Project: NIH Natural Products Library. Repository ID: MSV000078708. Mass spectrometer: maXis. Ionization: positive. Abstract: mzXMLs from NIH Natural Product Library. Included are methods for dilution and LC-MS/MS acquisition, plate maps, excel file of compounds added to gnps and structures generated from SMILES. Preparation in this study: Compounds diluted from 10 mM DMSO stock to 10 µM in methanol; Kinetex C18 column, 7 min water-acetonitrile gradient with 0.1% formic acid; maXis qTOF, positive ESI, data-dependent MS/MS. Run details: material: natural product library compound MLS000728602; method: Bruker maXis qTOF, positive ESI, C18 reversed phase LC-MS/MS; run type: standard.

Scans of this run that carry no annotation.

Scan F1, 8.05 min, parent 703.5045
143.0198 : 66.21 / 161.0141 : 60.79 / 197.9790 : 67.58 / 317.1668 : 63.53 / 360.8817 : 59.47 / 367.1548 : 63.53 / 478.3261 : 67.58 / 618.3946 : 64.84 / 692.0275 : 68.90 / 703.5068 : 100.00

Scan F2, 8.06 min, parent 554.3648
229.1469 : 12.79 / 300.3190 : 12.79 / 344.8030 : 11.00 / 391.2893 : 28.39 / 404.1662 : 20.97 / 551.3513 : 12.79 / 551.6306 : 18.66 / 552.4658 : 12.02 / 552.6440 : 12.54 / 554.3715 : 100.00

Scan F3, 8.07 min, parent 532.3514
107.9674 : 18.71 / 122.0984 : 14.97 / 125.1010 : 15.99 / 158.9548 : 14.97 / 184.8894 : 30.27 / 354.2803 : 18.71 / 446.2321 : 15.65 / 495.3052 : 39.79 / 524.3436 : 19.04 / 532.3554 : 100.00

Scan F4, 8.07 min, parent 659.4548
205.0448 : 42.63 / 223.1393 : 43.41 / 269.1539 : 100.00 / 292.1504 : 44.97 / 351.2263 : 41.09 / 443.3242 : 44.19 / 547.3319 : 44.97 / 577.3752 : 55.03 / 599.4382 : 51.95 / 659.4564 : 50.39

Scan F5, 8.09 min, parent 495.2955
108.0790 : 10.90 / 158.9640 : 4.55 / 238.0199 : 3.78 / 271.8977 : 4.89 / 335.2249 : 4.81 / 362.1952 : 8.58 / 363.2186 : 3.95 / 413.2747 : 6.18 / 492.3263 : 3.86 / 495.3021 : 100.00

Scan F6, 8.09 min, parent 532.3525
141.1504 : 15.71 / 144.0739 : 17.02 / 175.9572 : 12.83 / 342.2786 : 12.56 / 354.8241 : 11.78 / 435.0278 : 13.35 / 495.3018 : 69.38 / 529.3750 : 15.44 / 530.3864 : 12.56 / 532.3602 : 100.00

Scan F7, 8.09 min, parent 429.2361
158.9549 : 49.02 / 164.0820 : 41.00 / 226.0455 : 43.01 / 243.0792 : 44.01 / 267.0720 : 45.02 / 311.2946 : 100.00 / 313.0582 : 48.01 / 398.1473 : 43.01 / 426.2841 : 46.00 / 427.3244 : 53.02

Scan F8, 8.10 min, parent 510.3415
122.0982 : 100.00 / 123.0958 : 45.90 / 135.0069 : 22.73 / 158.9650 : 35.91 / 172.1111 : 25.46 / 173.1186 : 33.64 / 296.8355 : 27.27 / 316.7950 : 29.10 / 508.2540 : 25.00 / 510.3488 : 77.73

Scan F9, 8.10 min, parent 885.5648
227.9586 : 9.52 / 265.9672 : 9.52 / 371.1781 : 11.29 / 413.2683 : 55.37 / 414.2716 : 21.17 / 471.1151 : 9.88 / 473.1047 : 14.28 / 495.3029 : 100.00 / 496.3103 : 37.04 / 497.3152 : 17.64

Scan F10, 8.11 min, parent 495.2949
108.0832 : 24.56 / 184.9001 : 18.86 / 258.7873 : 17.10 / 336.0302 : 23.24 / 346.7866 : 17.98 / 352.1443 : 18.86 / 413.2755 : 17.10 / 476.1604 : 18.86 / 493.3056 : 30.71 / 495.3013 : 100.00

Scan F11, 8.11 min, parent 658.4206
246.1490 : 20.94 / 256.1312 : 35.69 / 274.1433 : 18.80 / 292.1549 : 21.15 / 310.1635 : 24.78 / 426.2577 : 33.33 / 486.2810 : 30.35 / 547.3074 : 19.45 / 598.4116 : 30.13 / 658.4277 : 100.00

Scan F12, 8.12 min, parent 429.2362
137.0378 : 50.54 / 158.9547 : 50.54 / 226.9492 : 42.11 / 267.1268 : 43.16 / 311.2993 : 100.00 / 370.1620 : 43.16 / 377.8021 : 56.84 / 392.2947 : 53.66 / 418.1940 : 49.46 / 427.3122 : 46.31

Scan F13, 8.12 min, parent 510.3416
118.0960 : 27.12 / 122.0985 : 22.61 / 178.8849 : 22.61 / 184.8868 : 22.61 / 290.8000 : 27.12 / 336.8224 : 24.62 / 375.2030 : 22.11 / 471.1102 : 37.18 / 508.5763 : 47.73 / 510.3444 : 100.00

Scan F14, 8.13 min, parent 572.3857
174.1287 : 20.64 / 202.1253 : 22.72 / 220.1349 : 16.64 / 248.1296 : 54.10 / 266.1385 : 19.36 / 400.2464 : 17.76 / 460.2689 : 43.99 / 512.3748 : 23.36 / 513.3770 : 23.36 / 572.3903 : 100.00

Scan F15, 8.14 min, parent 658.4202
201.1268 : 31.25 / 246.1496 : 43.75 / 274.1481 : 45.68 / 292.1492 : 37.99 / 317.1773 : 36.06 / 426.2552 : 29.32 / 488.2789 : 30.76 / 598.4095 : 36.06 / 601.4270 : 28.86 / 658.4279 : 100.00

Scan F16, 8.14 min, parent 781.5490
189.0340 : 18.32 / 203.0688 : 24.22 / 238.9108 : 19.25 / 243.9465 : 18.02 / 391.2848 : 65.23 / 413.2662 : 100.00 / 414.2687 : 34.47 / 694.7417 : 19.25 / 777.5745 : 18.63 / 779.5484 : 20.50

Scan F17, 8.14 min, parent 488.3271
147.8173 : 70.68 / 158.9647 : 100.00 / 167.0679 : 61.35 / 216.9284 : 55.99 / 268.2177 : 60.00 / 431.3198 : 77.34 / 485.3881 : 58.65 / 485.9035 : 58.65 / 486.3420 : 62.66 / 486.3969 : 74.69

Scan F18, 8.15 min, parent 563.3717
108.0829 : 26.54 / 117.0946 : 26.54 / 139.0183 : 29.08 / 173.0817 : 23.97 / 175.1091 : 22.96 / 281.2976 : 27.05 / 437.1926 : 25.00 / 560.4263 : 30.10 / 561.3913 : 57.13 / 563.3756 : 100.00

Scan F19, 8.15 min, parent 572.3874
175.1142 : 43.12 / 202.1240 : 70.36 / 248.1308 : 85.79 / 266.1404 : 43.97 / 348.1415 : 21.20 / 400.2484 : 33.84 / 460.2735 : 40.16 / 512.3752 : 36.08 / 513.3755 : 19.52 / 572.3920 : 100.00

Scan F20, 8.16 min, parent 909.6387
158.9664 : 15.73 / 214.9693 : 10.36 / 216.9201 : 10.16 / 226.9551 : 16.14 / 247.1114 : 10.36 / 298.7800 : 14.34 / 313.2592 : 9.56 / 482.7509 : 9.76 / 495.3918 : 10.16 / 909.6423 : 100.00

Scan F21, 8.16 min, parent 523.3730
193.0591 : 31.49 / 195.2416 : 30.80 / 202.0721 : 34.25 / 226.9532 : 34.25 / 252.8725 : 30.80 / 270.2725 : 31.49 / 298.3463 : 52.74 / 373.0712 : 32.88 / 481.2775 : 100.00 / 482.2793 : 43.16

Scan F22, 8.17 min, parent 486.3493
107.9673 : 27.61 / 129.9854 : 25.51 / 260.8894 : 25.00 / 262.1082 : 37.50 / 278.1426 : 25.00 / 310.1494 : 24.48 / 329.2466 : 25.51 / 374.2308 : 74.46 / 424.4332 : 23.44 / 486.3553 : 100.00

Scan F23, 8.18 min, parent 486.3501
124.0418 : 25.09 / 173.1321 : 15.69 / 202.8994 : 14.64 / 244.1048 : 16.38 / 249.0679 : 16.73 / 262.1089 : 19.18 / 263.1107 : 24.74 / 358.1355 : 15.34 / 374.2308 : 100.00 / 375.2371 : 57.85

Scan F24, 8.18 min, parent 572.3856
175.1125 : 47.24 / 202.1192 : 44.87 / 220.1341 : 55.91 / 248.1279 : 86.62 / 266.1431 : 45.68 / 317.1784 : 79.54 / 332.2315 : 45.68 / 359.2286 : 57.47 / 370.1519 : 45.68 / 460.2710 : 100.00

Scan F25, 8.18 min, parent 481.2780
111.0499 : 17.21 / 132.9821 : 12.29 / 167.1097 : 12.84 / 176.1082 : 12.29 / 189.0073 : 14.48 / 222.1044 : 22.68 / 222.1237 : 13.66 / 235.0024 : 13.66 / 323.2400 : 13.39 / 481.2815 : 100.00

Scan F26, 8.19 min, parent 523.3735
137.1292 : 40.55 / 143.0154 : 40.55 / 162.9092 : 44.14 / 184.8914 : 87.40 / 243.9463 : 44.14 / 298.3297 : 41.43 / 302.0493 : 42.33 / 481.2847 : 100.00 / 521.8188 : 42.33 / 523.3796 : 94.58

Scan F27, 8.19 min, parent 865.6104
158.9695 : 11.35 / 252.8799 : 9.56 / 265.9710 : 8.26 / 367.1872 : 9.24 / 382.3822 : 10.37 / 558.7116 : 8.59 / 779.3138 : 10.53 / 815.8867 : 8.91 / 863.5854 : 11.99 / 865.6207 : 100.00

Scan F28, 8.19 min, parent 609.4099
135.0465 : 13.77 / 242.9680 : 13.01 / 255.2372 : 12.50 / 266.9945 : 11.74 / 283.2606 : 16.58 / 419.0792 : 14.03 / 437.2774 : 15.82 / 606.8905 : 11.74 / 607.4172 : 16.08 / 609.4158 : 100.00

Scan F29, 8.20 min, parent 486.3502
184.8817 : 21.56 / 185.0062 : 24.13 / 241.0234 : 25.85 / 241.1316 : 22.41 / 346.1836 : 24.57 / 374.2337 : 50.88 / 376.2418 : 21.12 / 483.3792 : 21.12 / 484.3660 : 20.26 / 486.3524 : 100.00

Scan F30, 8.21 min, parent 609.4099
144.9330 : 22.56 / 255.2345 : 21.06 / 257.2247 : 22.18 / 283.2628 : 25.20 / 284.2872 : 21.06 / 301.2136 : 20.68 / 310.3131 : 24.06 / 606.8729 : 22.18 / 607.4305 : 26.32 / 609.4169 : 100.00

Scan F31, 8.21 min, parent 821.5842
158.9651 : 6.76 / 164.1408 : 6.50 / 226.9493 : 10.35 / 252.8891 : 7.69 / 270.9929 : 5.97 / 329.2467 : 8.22 / 330.2535 : 6.37 / 605.7707 : 5.97 / 674.9155 : 5.97 / 821.5952 : 100.00

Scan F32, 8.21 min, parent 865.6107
164.9272 : 11.55 / 226.9534 : 18.27 / 231.0676 : 11.98 / 247.1302 : 10.93 / 311.1106 : 10.50 / 352.9075 : 10.30 / 430.9241 : 10.71 / 650.7665 : 10.93 / 863.6245 : 13.44 / 865.6171 : 100.00

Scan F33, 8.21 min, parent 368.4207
137.0032 : 94.43 / 140.1427 : 94.43 / 236.1721 : 70.35 / 249.0079 : 100.00 / 252.0953 : 74.06 / 276.1348 : 72.20 / 279.1560 : 92.57 / 282.2806 : 100.00 / 324.3313 : 70.35 / 353.1880 : 66.63

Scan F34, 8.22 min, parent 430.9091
158.9626 : 64.89 / 169.1172 : 41.24 / 207.9741 : 35.96 / 288.2034 : 42.99 / 311.2976 : 100.00 / 312.3004 : 50.00 / 345.2658 : 41.24 / 419.1521 : 38.60 / 429.2690 : 42.11 / 429.3209 : 67.53

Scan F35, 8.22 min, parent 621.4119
129.9900 : 100.00 / 226.9541 : 83.58 / 282.2773 : 72.63 / 309.3412 : 68.49 / 311.2992 : 68.49 / 339.1614 : 68.49 / 340.3616 : 78.10 / 586.3156 : 75.36 / 618.6404 : 72.63 / 619.4554 : 83.58

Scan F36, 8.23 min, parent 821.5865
113.1124 : 8.87 / 227.9584 : 7.56 / 265.9507 : 8.04 / 331.2465 : 8.21 / 371.1651 : 7.56 / 486.9264 : 7.56 / 545.3871 : 9.20 / 786.0541 : 7.71 / 819.7828 : 14.28 / 821.5935 : 100.00

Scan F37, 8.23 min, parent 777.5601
133.0895 : 6.88 / 226.9533 : 8.31 / 477.2253 : 6.49 / 488.7727 : 7.66 / 506.9305 : 6.10 / 508.9940 : 6.23 / 608.3683 : 7.53 / 648.5381 : 7.53 / 710.8873 : 6.23 / 777.5667 : 100.00

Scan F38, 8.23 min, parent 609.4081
150.0983 : 50.44 / 182.1446 : 46.72 / 184.8871 : 70.99 / 255.2190 : 47.64 / 256.2419 : 45.80 / 265.9679 : 80.37 / 283.2667 : 100.00 / 356.0732 : 47.64 / 369.2072 : 53.26 / 598.2490 : 48.59

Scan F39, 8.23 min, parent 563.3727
173.0818 : 34.62 / 207.8674 : 29.66 / 226.9511 : 34.06 / 267.2928 : 33.52 / 282.2831 : 39.55 / 425.1666 : 25.83 / 449.2629 : 26.93 / 457.5495 : 28.03 / 561.3907 : 34.62 / 563.3732 : 100.00

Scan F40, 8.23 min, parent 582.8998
111.0412 : 43.57 / 158.9748 : 48.51 / 226.9512 : 100.00 / 241.9848 : 55.44 / 284.2630 : 45.54 / 295.0820 : 49.49 / 359.8841 : 57.42 / 401.2505 : 52.46 / 414.2555 : 51.47 / 579.8550 : 50.48

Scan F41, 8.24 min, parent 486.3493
149.0273 : 49.39 / 192.9481 : 43.38 / 198.8059 : 49.39 / 203.1171 : 47.00 / 218.1203 : 51.81 / 318.8810 : 56.64 / 354.1866 : 55.42 / 374.2274 : 44.58 / 483.3667 : 47.00 / 486.3482 : 100.00

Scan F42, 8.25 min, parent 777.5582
122.9224 : 7.78 / 129.9921 : 9.08 / 231.1913 : 8.33 / 265.9644 : 7.97 / 304.9727 : 8.70 / 331.1993 : 8.89 / 441.3311 : 9.08 / 446.7581 : 8.33 / 705.5173 : 8.70 / 777.5641 : 100.00

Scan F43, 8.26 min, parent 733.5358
135.0022 : 7.87 / 200.9503 : 8.66 / 226.9547 : 8.82 / 255.2491 : 7.56 / 435.2975 : 9.13 / 457.4563 : 8.66 / 494.3154 : 7.56 / 521.3448 : 7.56 / 725.8187 : 7.56 / 733.5436 : 100.00

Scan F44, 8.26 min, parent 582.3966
158.9683 : 20.13 / 170.0994 : 18.51 / 199.9921 : 14.93 / 282.2764 : 17.86 / 311.2928 : 15.26 / 322.0416 : 16.24 / 423.1543 : 18.51 / 476.7562 : 18.51 / 526.6389 : 18.51 / 582.4026 : 100.00

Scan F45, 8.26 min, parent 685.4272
133.0851 : 86.55 / 173.0164 : 77.60 / 283.2575 : 100.00 / 297.2696 : 86.55 / 311.3138 : 82.11 / 352.2344 : 86.55 / 428.3699 : 77.60 / 477.3455 : 98.48 / 535.0534 : 77.60 / 682.1937 : 77.60

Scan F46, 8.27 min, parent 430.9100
158.9674 : 47.49 / 193.1501 : 44.43 / 223.0213 : 43.43 / 226.9470 : 65.67 / 235.1727 : 43.43 / 266.1392 : 46.46 / 301.2754 : 46.46 / 311.3009 : 100.00 / 312.3070 : 54.54 / 429.3184 : 98.97

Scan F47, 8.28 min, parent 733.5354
190.9739 : 7.45 / 225.1128 : 9.51 / 226.9562 : 10.78 / 252.8699 : 7.45 / 258.9030 : 8.40 / 265.9542 : 6.97 / 413.2641 : 7.45 / 438.2384 : 6.97 / 688.3939 : 7.45 / 733.5439 : 100.00

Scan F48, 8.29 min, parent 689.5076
208.0226 : 4.17 / 304.2815 : 4.69 / 365.3915 : 4.00 / 371.1665 : 4.52 / 450.2947 : 5.30 / 465.2238 : 4.08 / 686.4395 : 13.21 / 687.5807 : 4.08 / 687.6160 : 4.52 / 689.5153 : 100.00

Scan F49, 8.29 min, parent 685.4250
158.9599 : 16.44 / 219.0091 : 17.47 / 222.7628 : 17.81 / 226.9590 : 32.89 / 341.0219 : 17.13 / 598.9509 : 16.78 / 682.9322 : 19.52 / 683.4130 : 25.34 / 683.8989 : 19.86 / 685.4338 : 100.00

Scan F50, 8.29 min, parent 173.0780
128.0659 : 36.85 / 145.0814 : 84.22 / 155.0645 : 89.48 / 156.0840 : 70.20 / 157.0984 : 96.49 / 158.0904 : 64.94 / 159.0932 : 78.96 / 160.0978 : 100.00 / 169.0808 : 63.19

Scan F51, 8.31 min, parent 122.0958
106.0661 : 100.00 / 107.0748 : 84.28 / 108.0687 : 24.52 / 122.0945 : 53.47

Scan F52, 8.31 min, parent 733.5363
129.9922 : 11.92 / 158.9701 : 13.87 / 226.9442 : 27.73 / 280.9079 : 10.95 / 388.8579 : 15.58 / 418.2724 : 11.92 / 574.3960 : 12.41 / 730.4746 : 11.92 / 731.5364 : 11.92 / 733.5438 : 100.00

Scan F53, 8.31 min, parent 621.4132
184.8916 : 10.92 / 216.9319 : 10.70 / 224.9429 : 10.70 / 226.9488 : 10.48 / 273.1761 : 10.70 / 560.9808 : 10.92 / 618.4651 : 13.10 / 619.4368 : 22.71 / 619.5270 : 11.57 / 621.4218 : 100.00

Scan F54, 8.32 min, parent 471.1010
115.9541 : 11.30 / 116.0537 : 31.45 / 117.0583 : 14.99 / 128.1449 : 13.51 / 140.1498 : 14.99 / 172.1172 : 100.00 / 174.1132 : 11.79 / 256.0097 : 11.30 / 279.9015 : 11.79 / 469.3461 : 12.78

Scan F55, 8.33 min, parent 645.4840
132.9865 : 37.72 / 190.1310 : 38.53 / 240.9616 : 100.00 / 480.7547 : 39.35 / 570.3203 : 38.53 / 574.3675 : 38.53 / 611.0088 : 39.35 / 642.4184 : 91.80 / 642.5322 : 38.53 / 643.4927 : 60.65

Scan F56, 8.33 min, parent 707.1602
107.9653 : 17.26 / 129.9855 : 24.43 / 372.1021 : 16.94 / 405.9095 : 16.28 / 438.2140 : 17.59 / 574.3627 : 16.28 / 705.4520 : 16.94 / 705.4914 : 28.98 / 705.6072 : 18.57 / 707.1652 : 100.00

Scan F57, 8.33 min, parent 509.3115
179.9705 : 46.80 / 184.8817 : 58.49 / 201.0804 : 48.92 / 248.2705 : 51.05 / 285.2747 : 51.05 / 303.1526 : 55.32 / 371.1617 : 61.72 / 375.1887 : 50.00 / 441.3038 : 48.92 / 507.3391 : 100.00

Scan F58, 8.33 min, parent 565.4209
132.9957 : 18.38 / 181.9759 : 15.81 / 184.8880 : 15.16 / 226.9530 : 29.35 / 282.2818 : 19.68 / 323.9486 : 18.07 / 562.3563 : 31.30 / 562.5789 : 23.23 / 563.3771 : 100.00 / 565.4257 : 64.50

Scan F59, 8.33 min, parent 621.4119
135.1273 : 15.89 / 177.0163 : 18.54 / 226.9510 : 30.13 / 411.0100 : 16.88 / 457.8572 : 19.20 / 469.9629 : 18.87 / 520.0513 : 16.55 / 619.4260 : 40.06 / 619.4951 : 23.18 / 621.4179 : 100.00

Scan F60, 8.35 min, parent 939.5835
219.1758 : 8.69 / 226.9494 : 3.01 / 273.0670 : 2.95 / 387.1282 : 3.12 / 631.3824 : 3.34 / 661.3981 : 6.80 / 662.4138 : 4.74 / 831.6132 : 5.01 / 856.1757 : 2.95 / 939.5936 : 100.00

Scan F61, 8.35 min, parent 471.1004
116.0515 : 89.11 / 128.1401 : 16.92 / 129.9829 : 15.78 / 141.9174 : 15.42 / 172.1168 : 100.00 / 173.1161 : 30.08 / 197.1118 : 18.42 / 208.0798 : 16.54 / 334.1686 : 19.18 / 469.3810 : 36.84

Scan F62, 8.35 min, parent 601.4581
128.9570 : 58.89 / 158.9648 : 73.83 / 179.0181 : 52.34 / 308.1960 : 45.80 / 339.1607 : 46.73 / 346.0496 : 57.96 / 434.3095 : 50.49 / 598.2929 : 43.92 / 598.4016 : 53.27 / 599.3836 : 100.00

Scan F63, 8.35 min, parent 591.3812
151.0361 : 14.88 / 213.0742 : 14.28 / 213.1083 : 15.77 / 329.8133 : 15.48 / 371.1700 : 15.48 / 479.2639 : 19.64 / 588.5468 : 17.26 / 589.4066 : 24.71 / 589.4321 : 38.70 / 591.3848 : 100.00

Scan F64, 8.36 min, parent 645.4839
158.9644 : 32.98 / 226.9528 : 18.27 / 283.2707 : 18.64 / 350.1156 : 17.57 / 376.0326 : 17.57 / 522.4584 : 21.51 / 642.4185 : 16.49 / 642.9249 : 35.47 / 643.3987 : 16.49 / 645.4927 : 100.00

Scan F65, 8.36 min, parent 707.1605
145.9672 : 62.35 / 184.8957 : 49.46 / 227.0308 : 53.76 / 297.0890 : 49.46 / 360.0427 : 52.69 / 396.3538 : 56.98 / 571.3842 : 55.91 / 679.4459 : 49.46 / 703.4996 : 54.83 / 705.5215 : 100.00

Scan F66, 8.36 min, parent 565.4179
158.9614 : 51.42 / 205.1218 : 31.42 / 226.9478 : 54.79 / 246.9232 : 24.76 / 281.2902 : 26.20 / 293.1229 : 23.80 / 501.0907 : 23.80 / 534.1143 : 23.80 / 563.3760 : 100.00 / 563.5895 : 30.96

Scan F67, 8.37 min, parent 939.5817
226.9586 : 10.74 / 228.9483 : 5.57 / 300.1503 : 5.37 / 391.2789 : 7.50 / 392.1691 : 5.07 / 495.2363 : 5.07 / 661.3875 : 5.77 / 936.3995 : 5.37 / 937.6449 : 6.59 / 939.5938 : 100.00

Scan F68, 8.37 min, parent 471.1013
116.0538 : 60.01 / 128.1401 : 20.00 / 172.1159 : 100.00 / 173.1161 : 19.56 / 174.1138 : 19.56 / 205.0992 : 19.56 / 268.0291 : 18.66 / 295.9069 : 21.34 / 307.0409 : 21.78 / 469.3885 : 58.64

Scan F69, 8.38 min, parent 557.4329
203.0095 : 6.10 / 281.3047 : 6.24 / 284.2701 : 5.69 / 297.2883 : 7.35 / 436.4154 : 6.38 / 474.3605 : 5.83 / 554.8807 : 11.51 / 555.3680 : 11.10 / 555.8819 : 5.69 / 557.4408 : 100.00

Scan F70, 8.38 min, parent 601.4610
116.1147 : 11.44 / 226.9538 : 16.93 / 227.1300 : 12.82 / 302.2297 : 11.44 / 313.3470 : 13.27 / 364.1219 : 14.42 / 366.2328 : 12.36 / 467.5190 : 13.05 / 598.4048 : 29.30 / 601.4650 : 100.00

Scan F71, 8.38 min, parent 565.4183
158.9645 : 26.27 / 225.1996 : 17.09 / 281.2980 : 20.25 / 296.3179 : 15.50 / 467.7945 : 16.14 / 516.2722 : 21.84 / 562.3746 : 15.82 / 563.2736 : 17.09 / 563.3755 : 100.00 / 565.4227 : 41.14

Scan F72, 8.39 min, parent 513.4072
151.0780 : 8.39 / 158.9642 : 9.87 / 159.9680 : 8.88 / 172.1204 : 8.72 / 184.8860 : 12.99 / 184.9010 : 9.38 / 318.7752 : 7.73 / 356.2881 : 8.22 / 427.3125 : 8.72 / 513.4118 : 100.00

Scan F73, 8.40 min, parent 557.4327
182.9491 : 14.36 / 212.1684 : 11.24 / 271.9538 : 11.24 / 315.1008 : 14.83 / 500.3075 : 10.77 / 547.9293 : 11.72 / 554.3762 : 13.88 / 554.8721 : 27.76 / 555.3759 : 17.70 / 557.4385 : 100.00

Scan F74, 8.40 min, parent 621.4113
181.0883 : 13.35 / 240.9740 : 12.09 / 309.3333 : 12.60 / 311.2988 : 11.84 / 341.3474 : 17.88 / 351.2345 : 15.87 / 554.8085 : 11.84 / 576.3887 : 14.61 / 619.4306 : 29.22 / 621.4197 : 100.00

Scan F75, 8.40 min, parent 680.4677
383.1433 : 33.13 / 439.2108 : 68.07 / 495.2668 : 100.00 / 496.2757 : 59.72 / 551.3320 : 44.19 / 607.3989 : 54.93 / 608.3819 : 33.13 / 677.4457 : 44.19 / 677.4810 : 34.33 / 680.4611 : 42.68

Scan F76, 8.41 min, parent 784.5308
97.0101 : 7.78 / 114.8551 : 6.46 / 122.0974 : 100.00 / 123.0979 : 13.06 / 124.0891 : 24.67 / 173.0534 : 7.26 / 226.9506 : 10.82 / 314.2676 : 7.39 / 439.2086 : 9.23 / 746.5233 : 6.60

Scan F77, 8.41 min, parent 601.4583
157.1186 : 23.77 / 192.1062 : 24.26 / 197.1206 : 25.73 / 203.1374 : 24.26 / 226.9572 : 24.26 / 280.1446 : 24.26 / 294.9494 : 27.22 / 598.4108 : 29.71 / 599.0247 : 22.78 / 601.4590 : 100.00

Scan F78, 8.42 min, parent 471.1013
116.0551 : 36.08 / 117.0583 : 9.08 / 128.1449 : 9.66 / 129.9910 : 10.25 / 158.1006 : 9.08 / 160.9260 : 10.46 / 172.1153 : 51.46 / 174.1285 : 10.46 / 196.1159 : 11.83 / 469.3868 : 100.00

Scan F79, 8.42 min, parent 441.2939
129.9900 : 71.19 / 170.0140 : 57.50 / 199.0057 : 57.50 / 270.2497 : 61.63 / 324.6586 : 80.79 / 341.0187 : 61.63 / 354.6821 : 100.00 / 438.2442 : 65.71 / 439.2979 : 67.10 / 439.3271 : 56.15

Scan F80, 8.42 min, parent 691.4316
187.0753 : 38.16 / 233.0876 : 35.55 / 251.0932 : 83.35 / 311.2987 : 31.47 / 519.2910 : 39.99 / 580.3199 : 32.23 / 687.4451 : 53.32 / 688.4432 : 94.82 / 689.5139 : 94.82 / 691.4409 : 100.00

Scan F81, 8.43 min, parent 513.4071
158.9622 : 100.00 / 173.1162 : 74.98 / 245.1132 : 71.86 / 342.3505 : 81.22 / 427.3084 : 79.69 / 430.1643 : 73.39 / 430.7424 : 82.81 / 442.3024 : 78.10 / 473.1178 : 76.51 / 511.2766 : 84.34

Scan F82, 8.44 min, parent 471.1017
116.0525 : 76.12 / 171.8927 : 26.66 / 172.1154 : 77.78 / 173.1146 : 68.90 / 174.1127 : 52.78 / 218.0707 : 35.55 / 266.0063 : 31.10 / 281.7123 : 30.57 / 286.0476 : 45.00 / 469.3885 : 100.00

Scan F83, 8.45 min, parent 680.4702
327.0821 : 24.57 / 383.1395 : 55.37 / 439.2039 : 87.70 / 440.2035 : 38.06 / 495.2700 : 100.00 / 496.2808 : 25.78 / 551.3285 : 60.89 / 552.3334 : 42.55 / 607.3976 : 26.64 / 677.4540 : 21.45

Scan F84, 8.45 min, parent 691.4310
177.0934 : 32.08 / 205.0896 : 48.12 / 223.0933 : 23.11 / 251.0898 : 46.70 / 269.1029 : 29.49 / 631.4173 : 29.00 / 687.4429 : 38.67 / 688.4511 : 57.57 / 689.4992 : 50.49 / 691.4393 : 100.00

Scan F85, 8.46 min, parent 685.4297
685.1404 : 0.52 / 685.3401 : 0.63 / 685.4376 : 100.00

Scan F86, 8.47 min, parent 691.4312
187.0768 : 20.32 / 205.0887 : 20.80 / 223.0945 : 22.25 / 233.0813 : 39.36 / 251.0909 : 43.38 / 269.1039 : 29.20 / 631.4196 : 19.03 / 687.4437 : 24.84 / 688.4479 : 100.00 / 689.4963 : 24.19

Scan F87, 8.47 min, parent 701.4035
126.1229 : 55.66 / 158.9638 : 66.02 / 203.0579 : 44.34 / 226.9528 : 92.43 / 493.2633 : 50.00 / 563.3858 : 48.12 / 564.7299 : 47.17 / 685.4420 : 51.90 / 698.4940 : 62.26 / 701.4081 : 100.00

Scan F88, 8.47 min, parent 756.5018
110.0683 : 13.55 / 265.9544 : 13.82 / 331.1200 : 13.55 / 415.2777 : 13.28 / 439.2146 : 13.82 / 442.2143 : 14.64 / 535.3109 : 21.14 / 685.4332 : 100.00 / 686.4414 : 52.83 / 712.3885 : 37.13

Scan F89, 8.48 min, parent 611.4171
135.0001 : 11.24 / 147.0685 : 12.68 / 151.1661 : 13.39 / 266.9908 : 11.00 / 283.2652 : 12.92 / 310.3141 : 12.68 / 327.3390 : 12.44 / 356.0664 : 10.53 / 608.3892 : 11.72 / 611.4193 : 100.00

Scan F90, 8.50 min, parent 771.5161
108.0816 : 100.00 / 109.0799 : 33.62 / 226.9536 : 22.74 / 286.1459 : 11.88 / 439.1981 : 14.55 / 440.2034 : 13.32 / 495.2762 : 18.44 / 551.3292 : 17.21 / 685.4389 : 21.92 / 728.3740 : 13.11

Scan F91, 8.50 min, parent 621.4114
186.8951 : 19.07 / 233.1874 : 16.56 / 283.2645 : 18.43 / 369.1603 : 16.56 / 457.2482 : 16.56 / 588.9110 : 17.19 / 618.4319 : 20.63 / 618.4763 : 34.38 / 619.4504 : 31.25 / 621.4191 : 100.00

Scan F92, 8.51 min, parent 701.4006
134.9978 : 45.70 / 158.9614 : 100.00 / 173.1555 : 42.85 / 226.9482 : 71.44 / 312.3063 : 51.42 / 377.2463 : 46.66 / 397.0961 : 43.80 / 398.3782 : 43.80 / 443.3285 : 48.56 / 698.4733 : 48.56

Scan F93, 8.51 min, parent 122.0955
103.9520 : 38.31 / 106.0664 : 79.79 / 107.0726 : 100.00 / 108.0758 : 43.63 / 115.8791 : 20.21 / 120.0794 : 42.55

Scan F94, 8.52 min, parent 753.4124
607.3859 : 11.63 / 685.4379 : 91.94 / 686.4397 : 38.99 / 687.4523 : 24.87 / 693.3438 : 13.42 / 694.3561 : 15.75 / 709.3828 : 61.38 / 710.3814 : 41.50 / 711.3779 : 100.00 / 712.3885 : 25.59

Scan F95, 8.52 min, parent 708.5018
329.2324 : 33.11 / 439.2083 : 61.67 / 495.2681 : 77.29 / 496.2787 : 100.00 / 551.3346 : 72.71 / 607.3980 : 94.14 / 608.3998 : 68.85 / 663.4518 : 47.41 / 705.5059 : 46.75 / 705.5159 : 34.42

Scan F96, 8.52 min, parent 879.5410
172.1203 : 7.23 / 198.1139 : 4.79 / 213.1365 : 11.85 / 215.0905 : 5.31 / 215.1256 : 6.53 / 216.1406 : 4.70 / 217.1067 : 100.00 / 218.1112 : 12.55 / 265.9536 : 5.40 / 685.4294 : 5.23

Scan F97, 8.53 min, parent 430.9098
129.0658 : 44.24 / 129.9855 : 35.40 / 155.1043 : 38.94 / 226.9495 : 36.28 / 252.8797 : 36.28 / 311.2956 : 100.00 / 327.2347 : 38.06 / 375.1540 : 41.60 / 429.2650 : 34.52 / 429.3211 : 34.52

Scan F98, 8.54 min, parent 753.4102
685.4351 : 80.76 / 686.4324 : 76.42 / 687.4258 : 23.78 / 693.3511 : 17.07 / 694.3535 : 17.60 / 695.3530 : 35.74 / 709.3804 : 100.00 / 710.3859 : 66.41 / 711.3815 : 77.29 / 712.3799 : 18.87

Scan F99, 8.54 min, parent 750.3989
685.4366 : 62.50 / 686.4356 : 36.01 / 693.3452 : 10.69 / 694.3516 : 12.01 / 695.3480 : 32.50 / 696.3416 : 10.83 / 709.3843 : 100.00 / 710.3899 : 64.40 / 711.3829 : 44.07 / 712.3776 : 44.36

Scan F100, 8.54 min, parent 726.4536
685.4376 : 100.00 / 686.4404 : 41.55 / 687.4418 : 10.67
